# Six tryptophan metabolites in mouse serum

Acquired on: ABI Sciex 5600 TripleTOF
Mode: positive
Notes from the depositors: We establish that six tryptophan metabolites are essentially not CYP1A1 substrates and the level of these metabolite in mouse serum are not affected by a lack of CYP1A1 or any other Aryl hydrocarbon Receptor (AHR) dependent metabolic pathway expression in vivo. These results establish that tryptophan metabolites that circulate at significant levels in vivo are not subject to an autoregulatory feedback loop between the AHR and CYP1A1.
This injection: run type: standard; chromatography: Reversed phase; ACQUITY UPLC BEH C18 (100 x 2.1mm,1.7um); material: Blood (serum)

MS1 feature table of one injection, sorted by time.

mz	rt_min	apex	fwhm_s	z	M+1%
249.1109	8.59	8.7e1	16	-	-
234.0970	8.59	6.7e1	57	-	-
235.0985	8.59	6.5e1	34	-	-
253.9080	8.59	6.1e1	28	-	-
191.9337	8.59	6.1e1	13	-	-
356.2803	8.63	1.1e2	18	-	-
237.1105	8.63	9.0e1	34	-	-
414.2674	8.68	1.6e2	13	-	-
359.2062	8.68	1.2e2	36	-	-
309.1302	8.68	1.2e2	41	-	-
457.2639	8.68	7.1e1	44	-	-
67.0214	8.68	6.9e1	60	-	-
386.1529	8.68	5.9e1	18	-	-
79.0206	8.68	5.5e1	44	-	-
88.0754	8.68	4.8e1	36	-	-
227.0888	8.68	3.5e1	23	-	-
331.2094	8.72	6.9e2	16	-	-
273.1681	8.72	1.1e2	23	-	-
310.1105	8.72	8.6e1	39	-	-
345.1856	8.72	7.4e1	10	-	-
213.0732	8.72	7.2e1	13	-	-
80.0492	8.72	4.1e1	98	-	-
217.9568	8.76	2.1e2	8	-	-
384.2487	8.76	1.3e2	10	-	-
143.0878	8.76	1.1e2	21	-	-
136.0612	8.76	9.5e1	75	-	-
445.1193	8.76	8.9e1	41	-	-
332.0903	8.76	8.6e1	23	-	-
125.9866	8.76	6.4e1	18	-	-
135.9265	8.76	6.3e1	85	-	-
184.1148	8.81	4.1e2	10	-	-
277.1036	8.81	1.2e2	13	-	-
279.1596	8.85	9.5e1	36	-	-
253.1044	8.85	9.3e1	18	-	-
159.1153	8.85	7.9e1	21	-	-
199.1301	8.85	7.8e1	39	-	-
62.8653	8.85	7.5e1	21	-	-
125.0943	8.85	6.2e1	28	-	-
353.1583	8.85	5.9e1	23	-	-
341.0915	8.89	3.2e2	10	-	-
313.1430	8.89	2.8e2	23	-	-
392.2876	8.89	2.3e2	228	-	-
191.1039	8.89	1.9e2	26	-	-
249.1086	8.89	1.6e2	10	-	-
348.8875	8.89	1.5e2	13	-	-
171.9920	8.89	1.3e2	18	-	-
371.3149	8.89	1.2e2	119	-	-
90.5066	8.89	1.1e2	28	-	-
140.9938	8.89	9.9e1	39	-	-
336.1306	8.89	8.6e1	13	-	-
327.0766	8.89	7.6e1	47	-	-
253.1768	8.89	6.6e1	26	-	-
91.0546	8.94	6.5e1	31	-	-
191.0677	8.94	4.3e1	16	-	-
102.0908	8.94	4.3e1	34	-	-
393.2083	8.98	1.5e2	10	-	-
171.0994	8.98	1.2e2	26	-	-
295.8523	8.98	8.0e1	18	-	-
215.1253	8.98	6.6e1	96	-	-
153.0892	8.98	6.3e1	34	-	-
187.9241	8.98	6.0e1	52	-	-
125.9837	8.98	5.2e1	16	-	-
87.9363	8.98	4.5e1	28	-	-
59.0487	8.98	4.4e1	70	-	-
303.1192	9.02	1.1e2	8	-	-
251.1634	9.02	8.2e1	28	-	-
117.9582	9.02	6.4e1	23	-	-
167.1063	9.02	4.3e1	49	-	-
185.9245	9.02	3.2e1	23	-	-
417.1651	9.07	3.2e2	16	-	-
349.1852	9.07	9.9e1	28	-	-
303.8856	9.07	8.5e1	13	-	-
71.9287	9.11	2.2e2	207	-	-
257.1455	9.11	1.1e2	34	-	-
291.1570	9.11	6.9e1	13	-	-
281.1374	9.11	6.0e1	23	-	-
306.8925	9.11	4.3e1	16	-	-
786.6081	9.15	1.4e2	23	1	59
241.8844	9.15	1.2e2	21	-	-
277.1062	9.15	9.9e1	21	-	-
301.1621	9.15	9.6e1	26	-	-
225.1110	9.15	9.2e1	23	-	-
253.1413	9.15	8.8e1	21	-	-
251.1273	9.15	8.8e1	31	-	-
241.2518	9.15	8.6e1	13	-	-
237.1474	9.15	8.6e1	101	-	-
437.2303	9.15	8.5e1	8	-	-
148.9326	9.15	7.8e1	52	-	-
313.9063	9.15	7.5e1	16	-	-
129.0522	9.15	7.4e1	73	-	-
233.1136	9.15	7.4e1	28	-	-
285.1291	9.15	7.1e1	16	-	-
250.1843	9.15	5.8e1	21	-	-
109.1005	9.15	5.0e1	39	-	-
298.8575	9.15	4.4e1	16	-	-
123.0531	9.15	4.3e1	23	-	-
139.9615	9.15	3.6e1	16	-	-
110.9594	9.20	1.2e2	60	-	-
223.0940	9.20	1.1e2	21	-	-
177.0899	9.20	9.1e1	39	-	-
141.0692	9.20	8.4e1	21	-	-
225.9129	9.20	7.2e1	80	-	-
186.1161	9.20	6.2e1	36	-	-
377.0906	9.20	5.4e1	23	-	-
240.0953	9.20	5.2e1	16	-	-
160.9623	9.20	5.1e1	23	-	-
186.9775	9.20	5.0e1	36	-	-
222.1474	9.24	1.5e2	10	-	-
436.3393	9.24	8.4e1	21	-	-
259.1131	9.24	5.0e1	18	-	-
155.1042	9.24	4.3e1	18	-	-
121.0638	9.24	4.3e1	23	-	-
265.1812	9.24	4.2e1	16	-	-
271.1519	9.28	5.8e1	18	-	-
231.0998	9.33	5.9e1	26	-	-
252.1578	9.37	9.1e1	65	-	-
211.0949	9.37	7.7e1	21	-	-
355.1082	9.41	9.3e1	36	-	-
325.1619	9.41	7.9e1	39	-	-
310.1147	9.41	6.8e1	44	-	-
273.1065	9.41	6.4e1	23	-	-
207.1001	9.41	6.1e1	31	-	-
255.0580	9.46	2.5e2	13	-	-
536.1670	9.46	1.5e2	34	-	-
205.0841	9.46	1.4e2	10	-	-
286.9202	9.46	1.3e2	18	-	-
110.0084	9.46	6.7e1	47	-	-
375.8489	9.46	6.2e1	34	-	-
236.9384	9.50	3.0e2	223	-	-
159.9627	9.50	2.4e2	166	-	-
309.1304	9.50	1.9e2	16	-	-
285.8802	9.50	1.6e2	16	-	-
332.0944	9.50	1.3e2	18	-	-
253.1795	9.50	1.2e2	28	-	-
125.0936	9.50	9.6e1	13	-	-
193.1213	9.50	9.0e1	140	-	-
125.9858	9.50	8.2e1	93	-	-
91.5045	9.50	7.4e1	13	-	-
369.1878	9.50	6.6e1	39	-	-
185.0793	9.50	5.9e1	31	-	-
370.8347	9.50	5.0e1	39	-	-
87.9237	9.50	4.5e1	78	-	-
245.0785	9.54	1.5e2	57	-	-
249.1090	9.54	1.4e2	18	-	-
285.1302	9.54	1.2e2	41	-	-
97.9549	9.54	7.9e1	23	-	-
164.1418	9.54	5.5e1	41	-	-
257.1449	9.58	8.4e1	21	-	-
223.0941	9.58	5.0e1	31	-	-
263.9008	9.58	4.3e1	28	-	-
314.1464	9.63	5.4e1	16	-	-
610.1846	9.63	4.9e1	18	-	-
239.1601	9.63	4.8e1	23	-	-
215.1260	9.67	5.8e1	23	-	-
253.1418	9.67	5.2e1	21	-	-
293.2002	9.67	4.6e1	18	-	-
519.1349	9.67	4.3e1	26	-	-
315.1774	9.71	1.8e2	23	-	-
235.1305	9.71	1.1e2	47	-	-
414.2717	9.71	6.2e1	21	-	-
333.1410	9.71	6.1e1	18	-	-
436.3417	9.71	5.5e1	23	-	-
329.1945	9.71	5.1e1	16	-	-
241.1061	9.76	7.1e1	23	-	-
226.9519	9.76	3.9e1	18	-	-
56.0494	9.76	3.4e1	36	-	-
171.0627	9.80	2.6e2	18	-	-
169.0840	9.80	1.5e2	16	-	-
191.9348	9.80	1.2e2	18	-	-
263.1255	9.80	9.8e1	8	-	-
293.8564	9.80	9.7e1	23	-	-
209.9399	9.80	9.3e1	10	-	-
279.1582	9.80	9.3e1	21	-	-
373.2159	9.80	8.7e1	18	-	-
502.2946	9.80	8.4e1	23	-	-
323.1473	9.80	7.8e1	23	-	-
295.1529	9.80	7.2e1	16	-	-
197.1171	9.80	6.7e1	62	-	-
137.0958	9.80	5.8e1	23	-	-
276.1822	9.80	5.6e1	13	-	-
157.9655	9.80	5.5e1	23	-	-
184.8850	9.80	5.1e1	26	-	-
199.1690	9.80	4.5e1	13	-	-
348.8867	9.84	7.3e1	60	-	-
279.1217	9.84	5.9e1	16	-	-
526.2948	9.84	4.5e1	16	-	-
209.0787	9.84	4.1e1	23	-	-
177.1272	9.84	3.7e1	23	-	-
218.9271	9.84	3.2e1	21	-	-
204.0974	9.89	8.5e1	41	-	-
367.1738	9.89	6.0e1	18	-	-
383.2056	9.93	8.5e1	31	-	-
167.0687	9.93	4.7e1	23	-	-
103.9552	9.93	3.3e1	18	-	-
160.9629	9.97	3.9e1	28	-	-
261.1317	10.02	1.7e2	10	-	-
367.2699	10.02	1.1e2	16	-	-
335.1582	10.02	1.1e2	10	-	-
356.2792	10.02	1.1e2	54	-	-
139.1111	10.02	7.6e1	75	-	-
389.2508	10.06	6.0e2	21	1	28
363.0749	10.06	2.5e2	13	-	-
499.2033	10.06	2.5e2	8	-	-
253.1054	10.06	2.0e2	16	-	-
361.2351	10.06	1.5e2	23	-	-
275.8889	10.06	1.2e2	36	-	-
259.8917	10.06	1.2e2	16	-	-
237.1463	10.06	1.1e2	49	-	-
359.2028	10.06	1.0e2	47	-	-
155.1058	10.06	7.2e1	18	-	-
212.8787	10.06	6.8e1	31	-	-
72.0797	10.06	4.7e1	13	-	-
413.2658	10.10	4.0e2	122	-	-
809.5833	10.10	2.4e2	23	-	-
365.1940	10.10	1.5e2	13	-	-
275.1613	10.10	1.4e2	57	-	-
290.8551	10.10	1.3e2	10	-	-
235.1690	10.10	1.2e2	60	-	-
121.0645	10.10	1.1e2	26	-	-
125.9648	10.10	1.1e2	91	-	-
110.9597	10.10	1.0e2	39	-	-
239.1276	10.10	1.0e2	31	-	-
114.9557	10.10	9.4e1	26	-	-
267.1575	10.10	9.0e1	21	-	-
157.1216	10.10	9.0e1	21	-	-
153.1268	10.10	8.6e1	23	-	-
253.9086	10.10	7.9e1	41	-	-
139.9870	10.10	6.5e1	67	-	-
191.1032	10.10	6.1e1	60	-	-
102.0914	10.10	5.7e1	57	-	-
191.1276	10.15	5.5e2	10	-	-
262.0491	10.15	2.5e2	10	-	-
73.0278	10.15	1.8e2	10	-	-
258.8866	10.15	1.7e2	23	-	-
329.1585	10.15	1.6e2	16	-	-
131.9672	10.15	1.3e2	47	-	-
241.1069	10.15	1.1e2	16	-	-
123.0985	10.15	1.1e2	31	-	-
273.1080	10.15	9.3e1	28	-	-
154.9655	10.15	8.8e1	39	-	-
387.8486	10.15	8.7e1	13	-	-
332.2094	10.15	7.0e1	34	-	-
478.2927	10.15	6.5e1	41	-	-
114.0907	10.15	6.0e1	109	-	-
94.9649	10.15	4.3e1	36	-	-
135.9254	10.19	1.0e2	10	-	-
425.1681	10.23	4.5e2	16	-	-
366.1398	10.23	1.8e2	28	-	-
163.0752	10.23	1.5e2	93	-	-
542.2461	10.23	1.0e2	10	-	-
332.0955	10.23	7.6e1	16	-	-
108.9609	10.23	7.3e1	85	-	-
307.8623	10.23	4.7e1	16	-	-
91.0534	10.23	2.8e1	23	-	-
193.1581	10.28	1.5e2	8	-	-
481.2584	10.28	1.1e2	28	-	-
265.1810	10.28	1.1e2	21	-	-
134.0807	10.28	1.0e2	41	-	-
235.1279	10.28	9.8e1	13	-	-
135.0802	10.28	8.9e1	16	-	-
74.0590	10.28	8.5e1	21	-	-
285.1318	10.32	7.4e1	26	-	-
153.0907	10.32	4.6e1	18	-	-
215.1259	10.36	7.9e1	13	-	-
307.1526	10.36	6.4e1	21	-	-
223.1684	10.36	6.2e1	57	-	-
257.1356	10.40	4.7e2	10	-	-
356.2785	10.40	9.4e1	26	-	-
244.1902	10.45	9.7e2	10	-	-
341.0974	10.45	3.7e2	16	-	-
788.6060	10.45	2.7e2	10	-	-
279.1552	10.45	2.4e2	10	-	-
179.1074	10.45	2.0e2	10	-	-
303.8834	10.45	1.9e2	39	-	-
371.0991	10.45	1.9e2	10	-	-
834.5962	10.45	1.8e2	21	-	-
131.9283	10.45	1.7e2	10	-	-
393.2947	10.45	1.6e2	34	-	-
223.1275	10.45	1.1e2	23	-	-
209.1150	10.45	1.1e2	28	-	-
386.1530	10.45	1.1e2	26	-	-
56.1548	10.45	1.0e2	16	-	-
365.1895	10.45	8.2e1	23	-	-
223.0937	10.45	8.0e1	23	-	-
333.1367	10.45	7.8e1	18	-	-
69.0111	10.45	6.2e1	140	-	-
167.1062	10.45	6.2e1	78	-	-
519.1386	10.49	8.4e1	57	-	-
225.9113	10.49	4.8e1	26	-	-
236.1623	10.53	5.3e2	13	-	-
214.1799	10.53	2.1e2	10	-	-
403.1820	10.53	1.2e2	13	-	-
253.1779	10.53	8.2e1	31	-	-
241.8847	10.58	8.0e1	18	-	-
335.2186	10.58	6.9e1	36	-	-
261.1309	10.62	1.1e2	28	-	-
315.1777	10.62	1.0e2	36	-	-
327.0789	10.62	1.0e2	18	-	-
311.1455	10.62	8.9e1	16	-	-
295.8524	10.62	8.7e1	47	-	-
141.0694	10.62	7.1e1	26	-	-
353.1556	10.62	6.8e1	21	-	-
332.2110	10.62	5.5e1	18	-	-
59.0488	10.62	4.1e1	47	-	-
191.0680	10.62	4.1e1	26	-	-
301.1607	10.66	1.2e2	16	-	-
536.1651	10.66	8.6e1	18	-	-
273.1670	10.66	7.9e1	34	-	-
139.9878	10.66	7.3e1	39	-	-
139.0736	10.66	4.7e1	23	-	-
213.1452	10.71	4.3e2	10	-	-
610.1818	10.71	1.5e2	21	-	-
295.1509	10.71	1.1e2	39	-	-
355.1079	10.71	1.1e2	70	-	-
436.3390	10.71	8.7e1	23	-	-
310.1121	10.71	8.7e1	28	-	-
191.1259	10.71	8.5e1	18	-	-
445.1220	10.71	8.4e1	18	-	-
545.3381	10.71	7.7e1	18	-	-
301.0716	10.71	7.6e1	26	-	-
369.2226	10.71	7.4e1	10	-	-
249.1087	10.71	7.2e1	41	-	-
110.0083	10.71	7.0e1	13	-	-
98.9976	10.71	4.7e1	18	-	-
269.1730	10.71	3.6e1	26	-	-
184.0578	10.75	3.1e2	67	-	-
285.1275	10.75	2.3e2	21	-	-
323.1832	10.75	2.1e2	10	-	-
123.0799	10.75	1.9e2	18	-	-
156.0417	10.75	1.9e2	13	-	-
181.0845	10.75	1.7e2	13	-	-
207.1354	10.75	1.6e2	18	-	-
332.0956	10.75	1.3e2	18	-	-
251.1624	10.75	1.1e2	31	-	-
291.1560	10.75	8.6e1	47	-	-
253.9086	10.75	8.4e1	52	-	-
111.0809	10.75	8.1e1	21	-	-
137.9630	10.75	7.3e1	60	-	-
217.8599	10.75	5.7e1	26	-	-
237.1113	10.79	9.1e1	62	-	-
387.2343	10.84	9.0e1	13	-	-
199.0940	10.84	6.5e1	52	-	-
227.1249	10.88	5.3e2	13	-	-
55.0079	10.88	2.5e2	114	-	-
393.2102	10.88	1.1e2	34	-	-
279.1210	10.88	6.4e1	36	-	-
204.0991	10.88	4.5e1	23	-	-
136.0606	10.88	4.1e1	39	-	-
393.2959	10.92	2.4e2	23	-	-
241.8805	10.92	1.5e2	39	-	-
359.2027	10.92	1.0e2	41	-	-
125.0923	10.92	6.1e1	34	-	-
121.0639	10.92	4.6e1	41	-	-
186.9550	10.97	5.8e2	10	-	-
261.1104	10.97	4.4e2	28	-	-
761.5952	10.97	2.2e2	16	-	-
275.8894	10.97	1.8e2	13	-	-
309.1688	10.97	1.7e2	10	-	-
307.1862	10.97	1.6e2	16	-	-
351.2120	10.97	1.5e2	21	-	-
138.9780	10.97	1.3e2	47	-	-
370.8360	10.97	1.2e2	13	-	-
193.0834	10.97	1.1e2	60	-	-
277.1434	10.97	1.1e2	39	-	-
259.1154	10.97	6.4e1	26	-	-
159.1143	10.97	6.3e1	16	-	-
148.9326	10.97	6.1e1	26	-	-
351.1779	10.97	5.6e1	26	-	-
253.1404	11.01	1.0e2	26	-	-
56.0496	11.01	3.3e1	31	-	-
813.6122	11.05	1.5e2	26	-	-
437.2368	11.05	1.5e2	21	-	-
657.2361	11.05	1.3e2	13	-	-
293.1369	11.05	1.1e2	31	-	-
500.2751	11.05	1.0e2	44	-	-
293.1734	11.05	9.2e1	41	-	-
153.0898	11.05	9.2e1	18	-	-
365.1350	11.05	8.8e1	39	-	-
285.8795	11.05	8.7e1	26	-	-
239.1612	11.05	8.6e1	31	-	-
478.2921	11.05	8.1e1	54	-	-
417.1641	11.05	7.9e1	39	-	-
177.0903	11.05	7.9e1	41	-	-
228.1945	11.05	7.8e1	49	-	-
209.0786	11.05	6.9e1	26	-	-
241.2497	11.05	6.0e1	21	-	-
223.0974	11.05	5.8e1	26	-	-
295.1884	11.05	5.7e1	28	-	-
87.9242	11.05	5.5e1	26	-	-
275.1246	11.05	5.5e1	16	-	-
175.1122	11.05	4.5e1	21	-	-
91.0533	11.05	4.4e1	21	-	-
834.5994	11.10	4.1e2	10	1	29
173.0777	11.10	2.8e2	101	-	-
128.9505	11.10	2.7e2	275	-	-
233.1524	11.10	2.5e2	18	-	-
336.1282	11.10	2.0e2	52	-	-
184.9856	11.10	1.4e2	114	-	-
253.1803	11.10	1.2e2	18	-	-
129.0522	11.10	1.0e2	26	-	-
